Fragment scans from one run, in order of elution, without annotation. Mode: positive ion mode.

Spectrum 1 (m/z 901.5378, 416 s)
mz_values = [396.0554,411.2193,429.2304,431.2747,447.2427,465.2533,467.6967,475.7916,511.2581,553.0956,784.1675,786.9952,855.5320,873.5406];
intensity_values = [5,21,30,5,89,100,6,5,8,6,5,5,51,9];

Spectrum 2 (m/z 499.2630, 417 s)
mz_values = [90.9773,431.2775,453.2594];
intensity_values = [38,34,100];

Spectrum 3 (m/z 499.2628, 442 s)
mz_values = [90.9773,158.9644,226.9521,431.2775,453.2592];
intensity_values = [22,4,3,16,100];

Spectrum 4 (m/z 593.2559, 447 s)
mz_values = [172.9433,180.1021,201.1642,215.1802,303.1688,395.2257,413.2366,431.2473,449.2565,493.1932,511.2043,529.2137,552.2343];
intensity_values = [3,11,12,5,8,41,77,32,8,48,100,17,3];

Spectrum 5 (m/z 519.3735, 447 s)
mz_values = [77.0782,142.9388,143.0857,143.9380,144.9343,247.2259,258.1134,368.3040,386.3135,400.6620,451.2432,501.3557,519.3665];
intensity_values = [1,25,1,1,23,1,1,4,1,1,2,20,100];

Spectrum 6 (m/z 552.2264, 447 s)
mz_values = [95.0864,154.9328,161.1336,172.9437,175.1490,190.9542,201.1640,215.1802,251.0963,305.1433,395.2260,413.2368,431.2469,449.2571,454.3015,493.1940,511.2046,529.2153];
intensity_values = [3,3,3,5,3,4,13,5,4,3,57,100,45,10,27,56,94,17];

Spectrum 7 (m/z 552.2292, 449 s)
mz_values = [81.0707,107.0858,119.0857,133.1014,172.9434,201.1642,215.1798,251.0942,395.2258,413.2368,431.2465,449.2570,454.3028,493.1930,511.2042,529.2140];
intensity_values = [4,4,3,4,5,15,3,3,56,100,42,10,21,55,91,16];

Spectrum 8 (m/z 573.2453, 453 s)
mz_values = [142.9388,445.2271,453.2984,463.2373,475.2782,563.8207,573.2473];
intensity_values = [88,14,100,52,6,4,97];

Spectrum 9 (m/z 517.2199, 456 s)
mz_values = [142.9388,517.2222];
intensity_values = [100,29];

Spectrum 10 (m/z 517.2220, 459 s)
mz_values = [142.9388,517.2220];
intensity_values = [100,31];

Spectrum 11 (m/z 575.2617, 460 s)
mz_values = [142.9388,455.3134,575.2606];
intensity_values = [100,52,25];

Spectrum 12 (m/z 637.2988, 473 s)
mz_values = [210.0510,211.0591,212.0662,224.0661,313.1525,335.1345,347.1347,387.1308,617.2948,637.2975];
intensity_values = [6,9,16,71,25,100,25,4,3,33];

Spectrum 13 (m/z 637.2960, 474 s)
mz_values = [210.0503,211.0584,212.0664,224.0451,224.0661,313.1527,335.1343,347.1347,387.1313,637.2980];
intensity_values = [6,12,12,4,60,30,100,25,5,35];

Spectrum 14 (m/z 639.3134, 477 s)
mz_values = [210.0504,211.0583,212.0655,224.0660,313.1523,315.1685,335.1343,337.1501,347.1345,349.1495,619.3074,639.3127];
intensity_values = [5,8,29,100,18,11,98,30,34,5,5,39];

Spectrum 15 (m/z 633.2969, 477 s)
mz_values = [222.0451,224.0594,240.0551,242.0703,254.0711,329.1171,331.1334,347.1279,349.1436,359.1292,365.1381,367.1546,377.1401,385.1457,401.1392,454.2010,497.6849,508.2108,510.2289,633.2967];
intensity_values = [6,15,4,6,3,23,11,100,63,10,18,18,8,7,4,14,3,28,11,54];

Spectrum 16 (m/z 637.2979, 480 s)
mz_values = [210.0503,211.0581,212.0663,224.0660,313.1522,335.1345,347.1350,387.1300,617.2905,637.2971];
intensity_values = [6,11,13,70,25,100,26,6,4,32];

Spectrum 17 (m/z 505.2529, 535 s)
mz_values = [437.2645,505.2532];
intensity_values = [100,11];

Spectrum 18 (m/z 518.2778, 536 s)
mz_values = [395.2240,413.2363,431.2475,449.2581,467.2686,472.2760];
intensity_values = [4,24,47,100,18,4];

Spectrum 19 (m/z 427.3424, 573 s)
mz_values = [81.0706,93.0707,95.0861,109.1018,121.1013,123.1175,137.1330,149.0963,175.1124,189.1274,301.2160,427.3394];
intensity_values = [2,2,1,2,1,1,1,32,2,7,2,100];

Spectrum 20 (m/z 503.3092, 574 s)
mz_values = [95.9712,277.1497,277.1775,312.1632,321.2760,433.2442,444.2563,485.3562,503.3087];
intensity_values = [2,3,40,2,3,2,4,4,100];

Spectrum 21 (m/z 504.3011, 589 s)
mz_values = [95.0860,120.9667,195.0033,324.2579,341.3048,381.2984,443.2520,461.2644,486.3684];
intensity_values = [3,10,12,5,27,3,22,100,10];

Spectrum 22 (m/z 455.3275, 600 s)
mz_values = [115.0370,363.2865,455.3238];
intensity_values = [26,3,100];

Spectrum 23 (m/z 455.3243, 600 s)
mz_values = [115.0370,363.2870];
intensity_values = [100,11];

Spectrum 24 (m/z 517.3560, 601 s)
mz_values = [119.8780,176.9936,216.2282,251.0301,321.2757,337.2720,425.3041,484.3514,499.2710,499.3395,502.3273,517.3499];
intensity_values = [1,3,1,2,2,16,2,3,2,29,3,100];

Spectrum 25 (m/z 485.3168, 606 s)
mz_values = [187.0368,321.2767,485.3203];
intensity_values = [72,100,69];

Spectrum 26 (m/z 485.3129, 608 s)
mz_values = [187.0368,321.2764,485.3078];
intensity_values = [74,100,70];

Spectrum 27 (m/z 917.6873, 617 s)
mz_values = [311.2643,313.2751,321.2760,401.3228,470.3374,619.3937,637.2645,917.6808];
intensity_values = [3,3,24,3,100,6,3,58];

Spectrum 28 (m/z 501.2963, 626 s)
mz_values = [203.0680,321.2766,452.3271,453.3338,483.3450,486.3321,501.2959];
intensity_values = [8,29,2,2,46,6,100];

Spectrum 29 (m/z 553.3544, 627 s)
mz_values = [349.2118,485.3606];
intensity_values = [25,100];

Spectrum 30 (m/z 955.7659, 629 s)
mz_values = [81.0709,83.0868,86.0975,95.0863,141.9355,321.2412,348.2228,361.2739,657.5074,786.1562,955.7584];
intensity_values = [7,5,3,7,3,14,2,3,34,3,100];

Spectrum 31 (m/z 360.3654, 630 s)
mz_values = [91.0549,163.0757,268.3000,301.2154,360.3628];
intensity_values = [39,2,24,1,100];

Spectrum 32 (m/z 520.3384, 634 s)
mz_values = [89.0603,107.0496,119.0498,133.0860,163.1120,175.1120,213.0911,241.0858,269.1531,297.1488,300.0627,325.2153,353.2115];
intensity_values = [9,4,7,6,49,33,19,10,14,98,4,4,100];

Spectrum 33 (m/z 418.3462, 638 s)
mz_values = [95.0861,109.1018,136.0520,137.0599,138.0677,150.0677,151.0754,163.0755,175.0751,177.0912,191.1068,386.2820,400.3340];
intensity_values = [4,4,8,22,12,8,14,3,3,32,6,3,100];

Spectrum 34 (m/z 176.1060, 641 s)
mz_values = [82.0532,93.0453,94.0531,95.0609,108.0687,134.0715,135.0793,153.0898,176.1060];
intensity_values = [6,4,14,3,4,44,100,4,43];

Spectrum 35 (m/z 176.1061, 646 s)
mz_values = [82.0532,93.0453,94.0531,95.0609,108.0686,134.0715,135.0792,153.0897,176.1059];
intensity_values = [8,4,14,4,4,43,100,4,42];

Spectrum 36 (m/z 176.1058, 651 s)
mz_values = [82.0532,93.0453,94.0531,95.0609,108.0686,134.0715,135.0792,153.0897,176.1059];
intensity_values = [8,4,13,4,5,43,100,4,42];

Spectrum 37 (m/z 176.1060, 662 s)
mz_values = [82.0532,93.0453,94.0531,95.0609,108.0686,134.0715,135.0792,153.0897,176.1059];
intensity_values = [7,4,13,4,4,43,100,4,43];

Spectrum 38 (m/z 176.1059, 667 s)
mz_values = [82.0532,93.0452,94.0531,95.0609,108.0686,134.0714,135.0792,153.0897,176.1058];
intensity_values = [7,4,13,4,4,42,100,4,42];

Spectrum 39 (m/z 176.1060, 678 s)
mz_values = [82.0532,93.0453,94.0531,95.0609,108.0686,134.0715,135.0792,153.0897,176.1058];
intensity_values = [6,4,13,3,4,44,100,4,42];

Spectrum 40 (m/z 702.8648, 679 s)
mz_values = [90.9773,158.9643,226.9517,294.9383,362.9263,430.9140];
intensity_values = [39,52,100,6,20,3];

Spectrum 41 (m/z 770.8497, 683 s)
mz_values = [90.9772,158.9643,226.9517,294.9393,362.9266,430.9127];
intensity_values = [37,51,100,6,18,10];

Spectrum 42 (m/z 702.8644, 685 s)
mz_values = [90.9772,158.9643,226.9517,294.9390,362.9269,430.9148];
intensity_values = [41,51,100,6,18,4];

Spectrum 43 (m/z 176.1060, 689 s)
mz_values = [82.0532,93.0453,94.0531,95.0609,108.0687,134.0715,135.0793,153.0897,176.1059];
intensity_values = [6,4,14,4,5,46,100,3,41];

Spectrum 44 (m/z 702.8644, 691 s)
mz_values = [90.9773,158.9643,226.9518,294.9391,362.9268,430.9142];
intensity_values = [38,53,100,7,17,5];

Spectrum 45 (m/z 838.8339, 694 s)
mz_values = [90.9772,158.9643,226.9517,294.9391,362.9267,430.9141];
intensity_values = [29,46,100,5,26,19];

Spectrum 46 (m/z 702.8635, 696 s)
mz_values = [90.9773,158.9643,226.9517,294.9388,362.9266,430.9152];
intensity_values = [41,54,100,6,19,5];

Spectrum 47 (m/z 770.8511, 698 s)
mz_values = [90.9773,158.9643,226.9518,294.9388,362.9267,430.9142];
intensity_values = [34,48,100,6,23,10];

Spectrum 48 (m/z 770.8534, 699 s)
mz_values = [90.9773,158.9643,226.9517,294.9393,362.9264,430.9142];
intensity_values = [34,49,100,5,21,9];

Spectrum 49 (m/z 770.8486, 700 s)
mz_values = [90.9773,158.9643,226.9517,294.9381,362.9268,430.9144];
intensity_values = [39,53,100,6,22,10];

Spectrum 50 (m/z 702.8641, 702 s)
mz_values = [90.9773,158.9643,226.9517,294.9383,362.9267,430.9137];
intensity_values = [40,51,100,6,19,6];

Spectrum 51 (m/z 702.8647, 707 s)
mz_values = [90.9773,158.9643,226.9517,294.9392,362.9265,430.9153];
intensity_values = [35,49,100,6,18,5];

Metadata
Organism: Mus musculus
Instrument: Q Exactive
Study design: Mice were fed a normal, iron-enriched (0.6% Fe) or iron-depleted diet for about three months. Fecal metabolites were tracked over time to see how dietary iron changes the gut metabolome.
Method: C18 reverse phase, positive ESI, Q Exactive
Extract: methanol-water (4:1)
Material: feces
Treatment: iron-deficient diet
Health: healthy
Time: day 82
Data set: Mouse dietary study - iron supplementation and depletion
